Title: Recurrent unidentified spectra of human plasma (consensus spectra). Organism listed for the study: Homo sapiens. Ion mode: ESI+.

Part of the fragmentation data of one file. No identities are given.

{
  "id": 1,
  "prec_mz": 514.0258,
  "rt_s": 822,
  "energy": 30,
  "mass": [86.097,132.102,129.102,247.129,102.055,145.097,110.072,70.065,201.124,100.076,84.081,173.092,87.100,267.109,169.097,84.045,74.060,249.098],
  "rel": [100,25,16,10,9,8,8,7,6,6,6,5,5,5,4,4,4,4]
}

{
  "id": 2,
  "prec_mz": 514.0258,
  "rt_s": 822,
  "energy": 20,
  "mass": [86.097,132.102,247.129,173.092,145.097,509.774,509.523,481.503,514.026,481.252,510.025,87.100,100.076,481.754,129.102,201.124,477.000,133.105],
  "rel": [100,39,16,9,9,8,7,6,6,6,5,5,4,3,3,3,3,2]
}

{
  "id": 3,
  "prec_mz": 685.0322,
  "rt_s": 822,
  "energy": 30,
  "mass": [86.097,129.102,132.102,247.129,110.072,102.055,201.124,145.097,84.081,439.194,70.065,155.082,267.109,173.092,169.097,251.150,229.118,100.076],
  "rel": [100,52,44,43,25,23,16,15,14,13,12,12,12,12,11,11,9,8]
}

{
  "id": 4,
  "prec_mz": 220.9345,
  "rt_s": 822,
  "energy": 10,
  "mass": [90.976,198.001,157.028,137.987,139.018,220.934,133.086,175.028,89.059,198.043,178.977,176.972,134.012,193.003,162.007,196.978,157.017,178.949],
  "rel": [100,41,26,23,12,11,9,9,7,6,6,5,5,4,4,4,3,3]
}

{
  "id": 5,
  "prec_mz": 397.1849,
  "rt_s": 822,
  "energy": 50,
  "mass": [110.071,86.096,159.092,130.065,83.060,306.120,169.076,165.077,195.088,170.060,60.044,296.151,288.109,93.045,216.102,324.146,251.129,111.075],
  "rel": [100,71,27,19,16,15,14,11,10,8,8,7,6,6,5,5,4,4]
}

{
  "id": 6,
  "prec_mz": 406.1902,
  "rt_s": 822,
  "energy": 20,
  "mass": [86.096,324.145,60.044,87.100,110.071,349.156,296.151],
  "rel": [100,10,5,4,4,2,2]
}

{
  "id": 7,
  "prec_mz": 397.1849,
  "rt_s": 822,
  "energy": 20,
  "mass": [86.096,324.145,110.071,296.151,87.100,325.149,228.098,141.066,283.129],
  "rel": [100,19,6,5,4,3,2,2,2]
}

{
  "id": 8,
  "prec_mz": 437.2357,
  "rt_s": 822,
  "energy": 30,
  "mass": [437.236,80.947,90.976,70.064,232.927],
  "rel": [100,3,1,1,1]
}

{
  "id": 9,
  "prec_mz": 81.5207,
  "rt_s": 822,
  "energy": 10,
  "mass": [56.965,79.018,70.013,54.034],
  "rel": [100,41,5,3]
}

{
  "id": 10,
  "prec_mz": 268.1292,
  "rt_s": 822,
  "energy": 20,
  "mass": [131.081,114.055,86.060,176.070,221.092,226.954,203.092,160.076,244.965,132.085,182.087,204.066,55.018,204.933,203.904,121.028,251.201,221.906],
  "rel": [100,32,25,20,18,9,8,6,6,5,4,4,3,3,3,3,2,2]
}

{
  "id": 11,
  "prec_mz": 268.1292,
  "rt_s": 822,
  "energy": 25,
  "mass": [131.081,114.055,86.060,176.070,221.092,160.076,226.954,204.066,55.018,121.028,244.965,221.905,70.065,132.085,72.044,222.076,204.933,203.894],
  "rel": [100,53,52,36,26,23,15,10,8,7,7,6,4,4,4,3,3,3]
}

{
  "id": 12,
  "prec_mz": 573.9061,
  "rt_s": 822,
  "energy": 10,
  "mass": [573.906,185.128],
  "rel": [100,2]
}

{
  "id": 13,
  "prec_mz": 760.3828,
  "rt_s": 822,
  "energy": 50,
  "mass": [84.081,129.103,110.072,70.066,86.097,84.045,183.150,240.135,267.109,102.055,462.283,101.071,251.151,187.072,335.208,157.098,239.114,273.120],
  "rel": [100,100,85,82,48,21,18,18,16,13,12,11,10,10,9,9,8,8]
}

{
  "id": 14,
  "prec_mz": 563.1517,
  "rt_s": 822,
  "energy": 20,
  "mass": [563.151,198.004,182.027,520.134,168.048,324.060,300.155,265.155,86.097,447.224,419.229,129.102,102.055,349.067,171.113,183.035],
  "rel": [100,3,2,2,2,2,2,1,1,1,1,1,1,1,1,1]
}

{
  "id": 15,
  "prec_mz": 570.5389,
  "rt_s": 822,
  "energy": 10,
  "mass": [570.539,566.538,509.955,510.290],
  "rel": [100,2,1,1]
}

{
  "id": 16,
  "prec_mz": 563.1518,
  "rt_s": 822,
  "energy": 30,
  "mass": [563.151,182.027,168.048,183.035,198.004,185.051,154.032,195.065,184.043,86.097,324.060,129.102,300.155,120.081,295.087,351.083,171.113,220.097],
  "rel": [100,59,33,24,19,15,12,11,8,6,6,6,5,5,5,4,4,4]
}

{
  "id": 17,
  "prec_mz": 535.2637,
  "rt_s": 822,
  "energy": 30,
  "mass": [129.102,70.065,171.113,136.076,199.108,246.181,84.081,233.129,74.060,276.171,72.081,261.124,393.250,484.740,120.081,447.187,118.087,130.106],
  "rel": [100,43,31,27,19,17,15,14,14,11,9,8,7,7,7,7,6,5]
}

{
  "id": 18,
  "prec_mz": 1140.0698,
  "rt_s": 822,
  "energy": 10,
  "mass": [1140.070],
  "rel": [100]
}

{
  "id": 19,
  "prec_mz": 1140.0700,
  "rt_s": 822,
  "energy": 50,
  "mass": [110.072,70.066,129.103,84.081,86.097,176.119,267.109,462.283,240.135,183.150,251.151,335.208,239.114,84.045,83.061,249.099,362.182,332.172],
  "rel": [100,33,32,28,16,13,13,13,11,10,10,10,9,8,8,7,7,7]
}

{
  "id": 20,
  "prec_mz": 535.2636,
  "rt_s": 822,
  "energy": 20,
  "mass": [535.263,129.102,484.740,199.108,171.113,485.241,436.213,136.076,393.250,118.087,246.181,485.731,526.258,362.171,70.065,436.715,74.060,526.758],
  "rel": [100,24,15,11,8,7,6,5,4,4,4,4,3,3,3,3,2,2]
}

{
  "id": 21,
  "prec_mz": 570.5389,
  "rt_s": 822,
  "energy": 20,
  "mass": [500.958,570.539,472.261,509.956,566.224,510.290,501.293,102.055,437.181,510.624,377.149,187.072,472.930,86.097,528.963,466.258,348.137,529.297],
  "rel": [100,83,82,67,58,55,44,41,34,27,27,25,25,25,24,24,22,21]
}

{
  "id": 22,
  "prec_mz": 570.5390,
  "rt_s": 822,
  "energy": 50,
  "mass": [70.065,86.097,84.081,84.045,129.103,110.072,102.055,373.183,240.134,462.282,187.072,273.120,115.087,152.144,101.071,183.150,267.109,56.050],
  "rel": [100,46,43,35,31,31,28,9,9,8,7,7,6,6,6,6,6,6]
}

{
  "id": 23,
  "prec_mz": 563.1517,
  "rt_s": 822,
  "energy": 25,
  "mass": [563.151,182.027,198.004,168.048,183.035,324.060,129.102,300.155,154.032,185.051,265.155,195.065,520.133,86.097,184.043,171.113,295.087,102.055],
  "rel": [100,14,8,8,4,4,3,3,3,2,2,2,2,2,2,2,1,1]
}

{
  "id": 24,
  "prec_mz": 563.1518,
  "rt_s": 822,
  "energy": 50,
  "mass": [168.048,183.035,182.027,140.017,154.032,185.051,138.055,149.060,70.065,121.065,120.081,166.032,111.044,127.021,107.049,86.097,150.055,137.060],
  "rel": [100,90,89,81,65,60,41,38,34,34,33,32,28,27,25,24,24,23]
}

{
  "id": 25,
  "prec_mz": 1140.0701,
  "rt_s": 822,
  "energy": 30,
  "mass": [619.320,490.277,462.282,110.072,732.404,373.183,267.109,335.208,591.325,380.193,437.181,251.150,502.226,620.322,704.409,290.146,87.080,491.281],
  "rel": [100,97,94,77,50,49,45,41,37,34,33,26,24,23,22,20,20,20]
}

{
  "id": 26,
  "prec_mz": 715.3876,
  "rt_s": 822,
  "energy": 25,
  "mass": [201.123,173.128,228.134,72.080,70.065,455.753,197.128,420.234,169.133,428.250,300.191,607.664,607.998,254.149,456.254,296.196,491.271,483.256],
  "rel": [100,87,52,48,44,43,37,32,32,32,27,25,23,22,21,21,17,16]
}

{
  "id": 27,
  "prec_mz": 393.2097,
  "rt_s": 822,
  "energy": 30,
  "mass": [393.209,80.947,310.845,149.022,322.253,90.975,64.976,292.835,135.002],
  "rel": [100,1,1,1,1,1,1,1,1]
}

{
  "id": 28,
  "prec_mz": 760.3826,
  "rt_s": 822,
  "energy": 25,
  "mass": [760.383,481.716,659.362,615.846,659.863,739.384,129.103,482.218,739.050,616.347,559.304,739.718,490.277,240.135,525.232,606.841,559.805,660.365],
  "rel": [100,36,30,25,22,19,19,16,16,16,15,12,10,9,9,9,8,7]
}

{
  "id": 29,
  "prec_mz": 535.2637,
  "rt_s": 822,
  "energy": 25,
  "mass": [129.102,171.113,535.264,484.740,199.108,136.076,70.065,485.241,246.181,74.060,393.250,118.087,72.081,276.171,362.171,84.081,485.732,233.129],
  "rel": [100,36,34,32,31,25,24,17,16,12,11,10,10,9,8,8,7,7]
}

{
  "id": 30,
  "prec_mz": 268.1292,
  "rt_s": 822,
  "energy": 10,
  "mass": [131.081,268.129,203.092,226.954,114.055,221.092,244.965,176.071,86.060,132.085,251.201,226.911,244.921,203.903,204.933,186.923,249.185],
  "rel": [100,77,9,9,8,6,6,5,5,4,4,4,4,3,3,2,2]
}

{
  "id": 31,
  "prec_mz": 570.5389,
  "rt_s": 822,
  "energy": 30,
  "mass": [70.065,86.097,102.055,566.224,115.087,84.045,437.181,187.072,502.226,307.133,183.149,84.081,129.102,159.077,290.146,373.183,472.261,490.277],
  "rel": [100,66,49,30,24,24,21,18,17,17,16,13,13,13,12,11,9,9]
}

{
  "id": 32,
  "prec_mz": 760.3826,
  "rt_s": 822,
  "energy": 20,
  "mass": [760.382,659.361,481.716,739.384,739.050,615.846,659.863,739.719,616.347,482.217,754.713,559.304,754.379,525.232,660.365,490.277,559.805,740.052],
  "rel": [100,5,4,4,4,3,3,3,2,2,2,2,1,1,1,1,1,1]
}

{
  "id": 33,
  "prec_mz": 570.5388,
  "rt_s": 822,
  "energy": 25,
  "mass": [70.065,102.055,86.097,472.261,566.224,500.958,187.072,437.181,115.087,307.133,466.258,84.045,472.929,501.293,159.077,462.930,339.132,290.146],
  "rel": [100,91,84,83,78,51,50,47,35,30,29,27,27,27,22,20,20,20]
}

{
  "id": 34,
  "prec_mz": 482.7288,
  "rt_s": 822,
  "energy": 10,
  "mass": [482.728,148.398,148.381,474.712],
  "rel": [100,1,1,1]
}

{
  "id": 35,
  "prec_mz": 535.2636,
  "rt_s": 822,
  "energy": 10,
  "mass": [535.264],
  "rel": [100]
}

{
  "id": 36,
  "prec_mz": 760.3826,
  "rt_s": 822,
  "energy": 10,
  "mass": [760.717,760.382],
  "rel": [100,81]
}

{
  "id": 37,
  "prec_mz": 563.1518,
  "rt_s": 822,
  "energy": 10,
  "mass": [563.151,540.206],
  "rel": [100,1]
}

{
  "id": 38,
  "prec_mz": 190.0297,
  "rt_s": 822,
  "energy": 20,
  "mass": [149.023,190.030,167.987,166.988,150.027,148.977,147.081],
  "rel": [100,76,13,9,6,3,2]
}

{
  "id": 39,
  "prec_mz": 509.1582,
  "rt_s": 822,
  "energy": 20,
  "mass": [509.158,494.679,495.181],
  "rel": [100,1,1]
}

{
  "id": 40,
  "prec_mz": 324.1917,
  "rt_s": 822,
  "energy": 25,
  "mass": [280.202,170.154,262.191,86.060,152.143,198.149,95.061,62.982,162.103,244.181,124.087,111.055,281.205,197.012,151.112,209.013,83.061,319.076],
  "rel": [100,80,31,29,28,19,17,16,15,14,10,8,8,7,7,6,6,5]
}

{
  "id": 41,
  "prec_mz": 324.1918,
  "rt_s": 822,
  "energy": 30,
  "mass": [170.154,86.060,152.143,280.202,95.061,198.149,62.982,262.191,124.087,162.103,244.181,111.055,197.012,151.112,209.013,83.061,96.081,215.023],
  "rel": [100,68,63,60,57,36,35,34,29,25,20,15,14,14,13,13,11,9]
}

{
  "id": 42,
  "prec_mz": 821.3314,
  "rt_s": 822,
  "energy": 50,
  "mass": [120.081,86.097,84.045,102.055,70.066,185.056,187.072,88.040,127.051,141.066,159.077,169.061,70.029,60.045,145.061,235.108,130.050,103.055],
  "rel": [100,24,20,19,14,12,12,11,9,9,9,7,7,7,6,5,5,5]
}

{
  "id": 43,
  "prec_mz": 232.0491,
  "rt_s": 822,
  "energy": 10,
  "mass": [232.049,209.046,188.041,208.024,185.007,144.026,201.049,184.004,209.014,125.060,223.044,209.998],
  "rel": [100,7,2,1,1,1,1,1,1,1,1,1]
}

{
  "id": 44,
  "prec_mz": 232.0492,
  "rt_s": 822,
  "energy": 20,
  "mass": [144.026,209.047,232.049,149.060,199.028,125.060,188.041,223.028,167.070,107.049,151.076,110.036,135.020,184.004,156.026,185.007,217.038,124.052],
  "rel": [100,94,81,56,54,50,46,44,27,23,23,22,18,15,14,14,13,11]
}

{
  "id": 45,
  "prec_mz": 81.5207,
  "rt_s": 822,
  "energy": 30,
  "mass": [56.965,53.039,54.034,79.054,67.042,79.018],
  "rel": [100,5,4,3,2,2]
}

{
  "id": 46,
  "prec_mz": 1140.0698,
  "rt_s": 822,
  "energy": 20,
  "mass": [1140.070,1108.571,1108.071,437.181,619.320,566.223,490.277,732.404,1082.559,752.289,620.322,1109.074,860.461,1083.060,290.145,438.185,373.184,80.948],
  "rel": [100,10,9,8,6,5,5,4,3,2,2,2,1,1,1,1,1,1]
}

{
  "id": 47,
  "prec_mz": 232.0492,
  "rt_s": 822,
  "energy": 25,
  "mass": [144.025,149.060,199.028,223.028,125.060,110.036,107.049,167.070,184.004,209.047,124.052,135.020,217.038,151.075,181.017,188.041,185.007,123.044],
  "rel": [100,66,62,55,48,33,22,20,19,19,17,16,15,15,13,13,12,11]
}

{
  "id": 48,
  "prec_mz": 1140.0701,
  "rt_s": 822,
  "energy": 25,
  "mass": [1140.069,619.320,490.277,1108.572,1108.069,437.181,732.404,462.282,1109.072,566.224,373.183,620.323,290.146,860.462,491.280,733.407,591.325,110.072],
  "rel": [100,72,59,55,49,47,43,28,24,24,19,17,15,14,14,14,14,13]
}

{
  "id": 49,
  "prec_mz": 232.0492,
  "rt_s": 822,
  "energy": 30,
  "mass": [144.026,149.060,199.028,223.028,110.036,125.060,184.004,124.052,107.049,121.065,123.044,217.038,135.020,56.965,167.070,95.049,185.007,181.017],
  "rel": [100,89,81,75,59,50,41,29,29,24,23,19,18,17,17,17,17,17]
}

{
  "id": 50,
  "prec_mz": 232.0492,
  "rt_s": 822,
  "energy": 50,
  "mass": [56.965,184.004,110.036,95.049,149.060,121.065,146.997,123.044,165.994,202.015,124.052,107.049,91.054,199.028,223.028,109.029,185.007,65.039],
  "rel": [100,97,75,64,50,47,35,27,27,24,22,19,19,19,18,18,17,15]
}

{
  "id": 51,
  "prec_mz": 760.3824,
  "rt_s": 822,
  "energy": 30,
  "mass": [129.102,481.716,84.081,86.097,240.134,615.846,70.065,659.362,606.840,183.149,490.277,482.218,616.347,559.303,659.863,449.717,607.341,110.072],
  "rel": [100,49,42,40,39,32,31,31,24,24,23,23,22,21,20,17,17,17]
}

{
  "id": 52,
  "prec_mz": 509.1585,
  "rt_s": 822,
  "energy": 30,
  "mass": [509.158,70.065,110.071,479.674],
  "rel": [100,1,1,1]
}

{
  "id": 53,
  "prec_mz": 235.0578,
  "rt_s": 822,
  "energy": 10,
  "mass": [235.058,229.986,211.975,177.091,208.014,170.012,189.007],
  "rel": [100,1,1,1,1,1,1]
}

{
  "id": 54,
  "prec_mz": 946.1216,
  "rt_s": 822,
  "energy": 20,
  "mass": [752.391,752.057,752.725,698.373,698.039,698.707,753.059,274.089,849.423,849.758,849.089,292.099,699.042,204.083,366.137,850.090,186.072,630.344],
  "rel": [100,79,56,44,40,23,23,23,15,12,9,9,8,5,5,4,4,4]
}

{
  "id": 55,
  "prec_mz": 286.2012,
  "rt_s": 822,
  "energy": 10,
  "mass": [286.201,240.910,244.930,222.899,262.927,263.908,263.927,267.981,245.916,245.070,258.920,244.918,204.889,263.891,280.940,263.080,262.894,203.903],
  "rel": [100,23,14,14,13,9,6,5,4,3,3,3,3,3,3,2,2,2]
}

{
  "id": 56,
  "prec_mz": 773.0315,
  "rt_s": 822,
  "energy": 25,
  "mass": [773.031,752.032,751.699,734.689,752.366,767.360,767.028,735.023,735.357,767.694,490.278,763.362,625.814,184.074,240.135,763.029,353.219,752.699],
  "rel": [100,26,24,16,15,14,14,13,11,11,10,8,7,7,7,7,6,6]
}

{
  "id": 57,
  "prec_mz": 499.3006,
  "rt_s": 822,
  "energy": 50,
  "mass": [154.086,171.113,172.097,184.120,153.102,196.144,155.090,366.250,197.129,269.173,214.155,213.171,384.261,341.219,173.100],
  "rel": [100,54,38,24,18,10,7,5,4,4,3,3,3,2,2]
}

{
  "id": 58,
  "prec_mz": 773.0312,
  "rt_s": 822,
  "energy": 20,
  "mass": [773.031,735.024,752.032,767.359,735.357,767.027,734.689,751.698,752.368,752.701,184.073,490.277,735.689,80.948,353.218,190.030,619.320,767.691],
  "rel": [100,8,7,6,6,6,6,5,5,3,2,2,2,2,1,1,1,1]
}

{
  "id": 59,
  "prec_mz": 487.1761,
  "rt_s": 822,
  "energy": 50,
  "mass": [429.170,487.176,430.174,327.139,239.086,389.178],
  "rel": [100,13,12,3,3,2]
}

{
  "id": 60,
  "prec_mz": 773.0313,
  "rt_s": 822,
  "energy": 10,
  "mass": [773.031,333.788],
  "rel": [100,1]
}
